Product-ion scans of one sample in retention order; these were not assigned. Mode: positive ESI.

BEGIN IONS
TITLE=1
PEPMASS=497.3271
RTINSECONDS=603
497.3263 100
495.3240 11
495.3737 9
104.1078 8
275.1414 8
340.1824 7
481.2043 7
270.2382 7
369.2148 6
494.2734 6
245.1910 6
351.2206 6
147.1209 6
495.2388 6
326.2595 5
381.3077 5
END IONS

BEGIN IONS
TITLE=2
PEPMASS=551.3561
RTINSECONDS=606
551.3535 100
549.3397 66
207.0676 10
139.0755 10
185.0807 6
491.3254 6
167.0660 6
179.0741 5
549.4730 5
225.0781 5
327.1266 5
377.1827 5
439.2212 5
184.0682 5
165.0523 4
412.1900 4
144.0886 4
443.2052 4
205.0508 4
107.0915 4
489.8501 4
519.3232 4
198.1009 4
325.0974 4
439.2599 3
183.0694 3
168.1121 3
378.1950 3
END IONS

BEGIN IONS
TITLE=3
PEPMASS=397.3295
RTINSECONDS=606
397.3283 100
184.0723 5
202.1042 5
86.0043 4
265.1619 4
109.1014 4
395.2909 3
336.3236 3
END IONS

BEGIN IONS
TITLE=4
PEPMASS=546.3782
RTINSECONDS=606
546.3732 100
544.3571 45
225.0754 15
183.0618 14
435.2548 13
467.3386 13
434.2560 12
185.0818 12
161.0578 11
377.1975 10
543.4230 10
207.0654 10
209.1826 10
465.2831 10
124.0321 9
137.0553 9
226.0759 9
306.1680 9
193.1468 8
275.6925 8
225.2513 8
433.2445 8
489.3100 8
208.0630 8
121.0652 7
180.0715 7
184.0665 7
378.2107 7
END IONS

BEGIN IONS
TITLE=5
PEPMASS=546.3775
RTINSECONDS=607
546.3743 100
207.0632 17
544.3638 17
183.0620 13
225.0765 11
377.1894 11
432.2294 9
489.3173 9
243.0832 8
378.1905 7
434.2516 7
543.3868 7
147.1172 6
543.4688 6
236.0212 6
395.9519 5
137.0626 5
431.3323 5
281.1349 5
343.1758 5
255.0802 5
237.1149 4
353.2747 4
161.0597 4
226.0738 4
433.2424 4
299.1453 4
488.2910 3
END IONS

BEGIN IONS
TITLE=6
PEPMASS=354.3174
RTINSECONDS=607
331.3024 100
354.3135 96
313.2921 85
332.3023 33
314.2924 29
295.2821 26
181.1982 22
147.0843 21
167.1818 20
352.3034 19
338.3365 18
349.3109 17
333.3112 17
309.1507 16
334.2912 16
135.1204 15
113.0840 14
311.2919 13
131.0879 11
352.2470 11
293.2729 10
END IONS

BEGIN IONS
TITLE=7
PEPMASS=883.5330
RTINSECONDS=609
883.5284 100
551.3511 8
463.3039 7
879.6000 5
471.2263 5
880.5952 5
219.1749 5
550.3384 5
278.2808 5
380.2492 5
549.3483 5
335.1972 4
199.1154 4
421.2556 4
540.2511 4
415.1581 4
497.3300 3
881.6331 3
323.1516 3
416.1704 3
881.5339 3
577.3619 3
END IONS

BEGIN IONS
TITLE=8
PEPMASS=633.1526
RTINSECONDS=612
633.1497 100
373.1006 9
631.3931 7
293.1710 7
225.0575 6
223.0632 6
371.1000 5
266.1375 5
357.0679 5
355.0694 4
374.0974 4
248.1279 4
372.1005 3
299.0590 3
300.0637 3
356.0718 3
301.0573 3
630.3965 2
375.1007 2
282.0540 2
287.0049 2
358.0711 2
446.1235 2
286.0101 2
448.1137 2
228.0448 2
281.0496 2
477.3210 2
END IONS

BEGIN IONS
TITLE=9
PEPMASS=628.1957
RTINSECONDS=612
371.1004 100
223.0637 45
372.1013 34
355.0686 32
445.1213 27
285.0100 26
225.0443 22
299.0629 21
281.0493 19
373.0988 19
267.0004 18
356.0702 18
359.0290 15
297.0823 13
300.0593 11
446.1187 11
357.0686 10
224.0643 10
429.0899 10
149.0445 9
360.0271 7
374.1043 6
447.1175 6
293.1720 6
207.0305 6
286.0117 6
226.0461 6
282.0529 6
END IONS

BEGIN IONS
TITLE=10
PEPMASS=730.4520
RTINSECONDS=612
730.4520 100
346.1606 38
306.1665 31
672.4383 21
347.1687 20
670.4304 17
254.1529 15
300.1588 14
620.3316 13
184.0730 13
671.4361 12
301.1591 11
337.1162 10
261.1665 9
328.1631 9
442.2189 8
272.1660 8
288.1613 8
726.5101 8
318.1714 8
728.5601 7
476.8337 7
614.3770 7
673.4470 7
322.1671 7
657.7772 7
310.1520 7
443.3559 7
END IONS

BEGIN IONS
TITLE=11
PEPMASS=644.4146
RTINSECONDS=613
644.4114 100
234.1490 19
534.2982 19
584.3885 18
586.4056 13
474.2829 13
207.1357 13
320.1479 12
362.1593 12
262.1406 10
302.1353 10
472.2687 9
274.1435 9
280.1570 9
585.3942 8
307.1747 8
256.1339 7
165.0532 7
391.1959 7
223.0972 7
535.3008 7
235.1494 7
533.2872 7
292.1537 6
246.1555 6
228.1382 6
422.1775 6
341.1783 6
END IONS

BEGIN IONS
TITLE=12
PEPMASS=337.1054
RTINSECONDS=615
337.1048 100
293.1621 16
335.1222 11
109.1222 8
301.2841 8
334.1822 8
233.1929 8
149.0253 6
335.2584 6
303.3058 5
298.3145 5
334.2313 5
END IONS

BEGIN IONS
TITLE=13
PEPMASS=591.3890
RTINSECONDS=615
591.3851 100
479.2602 13
367.1323 10
311.2935 8
589.4299 8
173.0753 7
355.0693 7
589.4783 6
449.4071 6
298.1513 5
265.9982 5
311.0735 5
311.2541 4
450.3966 4
297.1022 3
310.3091 3
END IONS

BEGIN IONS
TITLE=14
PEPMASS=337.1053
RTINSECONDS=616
337.1037 100
107.0504 9
319.2982 7
335.2971 7
251.9020 7
335.1795 6
254.1639 6
150.1285 6
335.2223 5
321.3103 5
150.0645 4
221.2237 4
END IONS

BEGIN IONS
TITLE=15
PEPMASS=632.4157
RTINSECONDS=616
632.4159 100
293.1742 25
248.1278 18
205.1239 15
266.1352 11
284.1472 11
218.9797 9
477.3135 9
267.1575 8
319.1826 8
413.3054 8
249.1340 8
460.2673 8
613.3664 7
396.2687 7
545.4157 7
349.1878 7
130.0709 7
237.1393 7
177.1278 6
221.1483 6
305.1785 6
320.1920 6
629.4627 6
257.1008 6
357.0640 6
294.1746 5
366.1974 5
END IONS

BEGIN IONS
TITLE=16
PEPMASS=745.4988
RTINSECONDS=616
745.4958 100
379.2197 31
184.0764 28
685.4713 19
491.3469 17
249.1592 17
625.4494 12
267.1632 11
295.1617 10
260.1395 10
277.1475 9
662.9292 8
686.4730 8
529.3592 8
532.8576 8
632.3579 7
309.2172 7
663.6258 7
215.1413 7
573.3262 7
214.0954 7
273.6984 7
360.2448 7
663.4944 7
604.4865 7
603.4656 6
278.1404 6
551.3616 6
END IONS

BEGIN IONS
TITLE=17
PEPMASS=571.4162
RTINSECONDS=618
253.0697 100
571.4162 38
327.1415 36
181.0481 29
309.1300 26
207.0651 24
235.0603 22
163.0741 19
135.0783 18
179.0721 14
209.0800 13
310.1423 12
135.0441 11
161.0582 10
439.2604 10
99.0628 9
117.0701 8
254.0731 7
153.0532 7
236.0609 7
569.3951 7
225.0724 7
287.1413 7
133.0604 7
189.0570 6
328.1439 6
271.0801 6
383.2058 6
END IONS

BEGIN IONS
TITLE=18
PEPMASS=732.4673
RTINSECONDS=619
732.4620 100
730.4403 27
260.1607 19
672.4450 18
477.3144 17
270.1515 11
324.1805 11
562.3378 11
363.1761 10
478.3272 10
612.4189 10
244.1609 10
306.1700 10
184.0729 9
243.1513 9
288.1566 9
249.1068 9
394.3035 9
673.4341 9
674.4557 9
209.0763 8
307.1766 8
620.3346 8
304.1580 8
393.3151 8
619.3239 8
416.2298 7
593.5871 7
END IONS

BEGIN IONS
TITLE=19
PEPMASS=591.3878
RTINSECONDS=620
591.3863 100
479.2606 13
480.2661 5
367.1349 5
349.1225 4
405.1845 2
461.2519 2
517.3224 2
462.2461 2
279.0777 2
310.3055 2
368.1355 2
369.1547 2
589.4575 2
228.2762 2
367.1970 2
552.3229 2
179.1507 2
435.1739 2
179.1053 1
189.0925 1
184.0796 1
589.4015 1
311.0753 1
350.1227 1
348.1725 1
588.5435 1
END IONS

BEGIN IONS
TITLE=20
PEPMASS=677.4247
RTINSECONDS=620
677.4233 100
617.3992 15
505.2760 13
674.4529 12
565.2944 11
279.0835 10
675.4625 9
618.4031 9
477.3196 9
393.1513 8
280.0853 6
506.2793 5
171.0633 5
387.3326 5
297.0933 4
479.3256 4
619.4034 4
251.0889 4
675.5325 4
561.3445 4
249.0345 3
375.1375 3
562.3441 3
130.1707 3
333.1706 3
507.2729 3
277.8697 3
322.9138 3
END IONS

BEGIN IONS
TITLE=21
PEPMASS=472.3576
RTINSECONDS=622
171.0654 100
153.0547 60
125.0604 14
283.1888 13
154.0591 10
135.0444 8
172.0676 8
396.3161 5
284.1934 5
107.0497 4
395.3156 4
136.0503 4
173.0677 4
97.0657 3
365.1891 3
126.0636 3
155.0696 3
285.1917 3
189.0761 2
347.1503 2
110.1071 2
248.0870 2
124.0365 2
137.0948 2
113.1327 2
END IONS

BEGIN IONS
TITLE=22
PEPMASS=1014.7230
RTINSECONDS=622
560.3919 100
561.3956 32
477.3168 13
558.3743 12
562.3955 9
563.3517 9
500.3664 5
559.3795 5
478.3143 5
564.3566 4
236.1268 3
479.3236 2
498.3572 2
565.3702 2
END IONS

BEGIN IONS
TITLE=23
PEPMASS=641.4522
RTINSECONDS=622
641.4485 100
477.3205 60
478.3172 20
317.1857 20
424.2972 12
365.1892 12
262.1458 11
171.0664 10
479.3144 10
423.2878 9
638.4775 9
298.1565 9
336.2000 8
279.1375 8
153.0530 8
334.1567 7
639.4075 7
364.2779 7
276.1187 7
224.1434 7
608.2249 7
280.1578 6
439.3283 6
585.2318 6
200.8621 6
264.1299 6
305.1890 6
441.2814 6
END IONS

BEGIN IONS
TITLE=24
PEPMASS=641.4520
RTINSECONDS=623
641.4491 100
477.3201 66
478.3203 25
417.2952 16
317.1843 13
137.0096 12
579.4704 12
365.1931 11
469.2972 11
423.2892 11
174.1269 11
424.3070 11
262.1483 10
584.3957 10
388.2435 10
322.1638 9
639.4294 9
251.1432 8
290.1878 8
153.0576 8
586.4056 8
216.9801 7
376.2770 7
205.1323 7
318.1928 7
578.4641 7
638.4679 7
289.1914 7
END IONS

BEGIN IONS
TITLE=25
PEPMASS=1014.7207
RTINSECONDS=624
560.3909 100
561.3934 35
563.3528 15
562.3973 10
477.3190 10
558.3707 8
566.3577 6
559.5092 5
184.0750 5
565.3693 5
500.3578 4
474.3456 4
564.3663 4
503.3402 4
556.4217 4
478.3125 4
560.5697 4
391.2798 4
559.3846 2
257.1035 2
448.2702 2
555.4218 2
452.2346 2
END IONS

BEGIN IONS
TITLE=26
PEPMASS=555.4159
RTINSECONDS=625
555.4134 100
391.2815 51
279.1573 28
392.2842 16
234.1093 16
367.2697 15
190.1228 14
255.1350 12
236.1268 10
335.1956 10
500.3651 9
366.2603 8
402.1696 8
206.1171 8
237.1443 8
381.3051 8
162.1324 7
264.0653 7
391.8391 7
149.0994 7
216.1032 7
553.3887 6
290.0407 6
254.1395 6
336.1479 6
514.2857 6
280.1626 6
386.2412 6
END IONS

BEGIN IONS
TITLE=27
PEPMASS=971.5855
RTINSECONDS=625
971.5839 100
659.4597 36
938.5876 29
939.5812 17
734.4415 11
969.5942 11
733.4401 9
259.1670 9
429.2284 9
660.4637 8
677.3795 8
735.4434 8
559.5068 8
896.5348 8
185.0955 8
703.4148 7
736.4549 7
968.6278 7
314.1791 7
721.4173 7
940.6146 7
443.2411 6
369.2032 6
473.2542 5
474.3557 5
477.3773 5
519.3649 5
521.3834 5
END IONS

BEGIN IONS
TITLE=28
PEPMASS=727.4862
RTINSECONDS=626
337.1053 100
727.4874 30
413.2634 27
338.1111 14
333.1670 14
414.2695 8
388.2526 8
184.0740 8
301.1379 8
555.3422 8
315.2018 8
334.1705 8
342.9061 7
343.2042 6
725.9782 6
361.7602 6
102.0262 6
337.9377 6
475.3574 5
341.1443 5
341.2059 5
362.2154 5
379.2029 5
668.4651 5
262.1441 4
333.2082 4
302.1434 4
344.2054 4
END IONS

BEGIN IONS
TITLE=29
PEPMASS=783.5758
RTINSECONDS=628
393.2976 100
413.2659 57
394.3005 22
414.2687 17
301.1412 8
391.2842 6
415.2781 3
392.2850 3
184.0727 3
395.3038 3
171.0040 2
302.1403 2
END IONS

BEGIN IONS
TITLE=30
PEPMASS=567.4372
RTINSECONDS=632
266.1392 100
248.1279 95
202.1221 59
378.2635 47
175.1115 43
220.1335 31
379.2665 23
460.2621 23
512.3707 23
249.1308 20
550.4174 16
174.1276 16
288.1181 14
400.2469 13
267.1381 11
147.1132 10
284.0367 10
302.0407 10
147.0435 10
230.1180 9
414.1654 9
221.1149 9
565.5686 9
204.1353 8
173.0790 8
490.3859 7
491.3967 7
231.1232 7
END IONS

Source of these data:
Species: Tunicata
Instrument: Bruker Maxis qTOF
Preparation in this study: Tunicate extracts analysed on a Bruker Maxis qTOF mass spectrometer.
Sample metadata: setting: South Africa marine collection; material: tunicate extract; method: Bruker Maxis qTOF
Title: South African Tunicate Collection
